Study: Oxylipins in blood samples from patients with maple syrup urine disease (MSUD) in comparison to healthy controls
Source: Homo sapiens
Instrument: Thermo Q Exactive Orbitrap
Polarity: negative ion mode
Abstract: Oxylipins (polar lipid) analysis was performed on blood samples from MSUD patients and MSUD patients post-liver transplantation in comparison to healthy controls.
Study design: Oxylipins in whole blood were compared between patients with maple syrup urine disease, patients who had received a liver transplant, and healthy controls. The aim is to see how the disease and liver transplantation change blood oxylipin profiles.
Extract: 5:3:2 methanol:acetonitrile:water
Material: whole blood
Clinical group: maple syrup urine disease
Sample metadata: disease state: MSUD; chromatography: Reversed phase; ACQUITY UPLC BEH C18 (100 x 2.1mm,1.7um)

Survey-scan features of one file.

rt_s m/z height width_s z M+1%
193 197.154 7.9e4 2 - -
193 129.091 7.8e4 6 - -
193 542.254 4.4e5 5 1 28
193 295.109 2.0e5 3 - -
193 180.972 1.6e5 156 - -
193 209.154 1.4e5 4 - -
193 178.948 1.4e5 98 - -
193 190.882 8.5e4 126 - -
193 153.091 6.4e4 10 - -
193 471.242 1.7e5 3 1 32
193 564.236 6.5e4 5 - -
194 193.086 1.8e5 3 - -
194 497.276 1.2e5 3 1 35
195 524.244 1.5e5 3 1 30
196 297.047 2.9e5 3 - -
196 298.046 5.6e4 2 - -
196 329.234 2.8e5 5 1 19
196 446.291 1.3e5 2 - -
196 499.292 6.6e4 2 - -
196 630.307 2.3e5 5 1 36
196 403.151 1.3e5 2 - -
196 227.165 1.2e5 4 - -
196 258.153 6.8e4 2 - -
197 209.118 2.2e5 3 - -
198 627.376 8.4e4 3 1 38
198 194.883 2.2e5 147 - -
198 548.263 1.2e5 4 1 28
198 304.153 8.6e4 2 - -
198 597.236 9.9e4 2 1 41
199 160.975 2.1e5 11 - -
199 113.988 6.2e4 122 - -
199 263.129 5.9e4 3 - -
199 173.117 2.4e5 3 - -
200 369.174 1.3e5 3 1 18
200 187.082 6.8e4 100 - -
200 372.902 5.7e4 66 - -
201 498.290 3.0e5 3 1 31
201 510.228 7.4e4 2 - -
201 318.980 5.3e5 3 - -
201 362.970 2.9e5 3 - -
201 353.234 1.9e5 7 1 23
201 476.242 7.8e4 3 - -
202 446.172 1.2e5 2 - -
202 295.228 8.5e4 3 - -
202 484.328 6.9e4 2 - -
202 285.171 8.5e4 3 - -
202 173.030 2.8e5 126 - -
202 226.966 2.3e5 128 - -
202 285.065 2.1e5 3 - -
202 275.037 8.3e4 3 - -
202 315.058 8.3e4 3 - -
202 378.918 6.4e4 70 - -
203 156.894 4.9e5 179 - -
203 297.047 4.9e5 2 - -
203 185.117 4.8e5 3 1 12
203 203.060 2.9e5 71 - -
203 288.937 2.5e5 82 1 17
203 311.223 1.1e5 3 - -
203 178.979 1.1e5 86 - -
203 298.046 1.0e5 2 - -
203 217.112 9.3e4 59 - -
203 299.044 7.2e4 2 - -
203 149.008 5.7e4 3 - -
203 160.975 2.1e5 7 - -
203 532.268 1.5e5 4 1 26
203 265.144 8.3e4 3 - -
203 294.953 7.4e4 108 - -
203 349.202 5.7e4 4 - -
204 459.203 5.0e5 2 1 32
204 304.914 2.4e5 81 - -
204 310.931 1.5e5 79 - -
204 301.121 1.4e5 3 - -
204 463.234 1.3e5 3 1 26
204 581.241 1.4e5 3 1 40
204 639.246 5.4e4 2 - -
206 255.631 2.6e5 3 2 33
206 512.269 2.2e5 3 1 28
206 437.291 2.1e5 3 1 31
206 391.286 1.3e5 3 1 22
206 602.312 6.8e4 5 - -
207 283.109 1.4e5 3 1 18
207 446.172 9.9e4 3 1 30
208 449.150 5.5e5 3 1 22
208 267.114 4.5e5 2 1 17
208 183.138 2.8e5 3 1 12
208 143.010 7.4e4 180 - -
208 285.126 7.7e4 3 - -
208 625.231 6.8e4 3 - -
209 187.133 2.0e5 3 - -
209 283.192 6.1e4 7 - -
209 165.127 1.0e5 2 - -
209 270.208 2.0e5 3 - -
209 311.223 1.2e5 5 1 24
209 556.326 6.0e4 4 - -
210 165.091 3.3e5 2 1 11
210 191.883 1.4e5 150 - -
211 160.975 1.7e5 2 - -
211 325.120 9.8e4 3 - -
211 297.125 9.4e4 2 - -
211 526.223 1.2e5 3 1 26
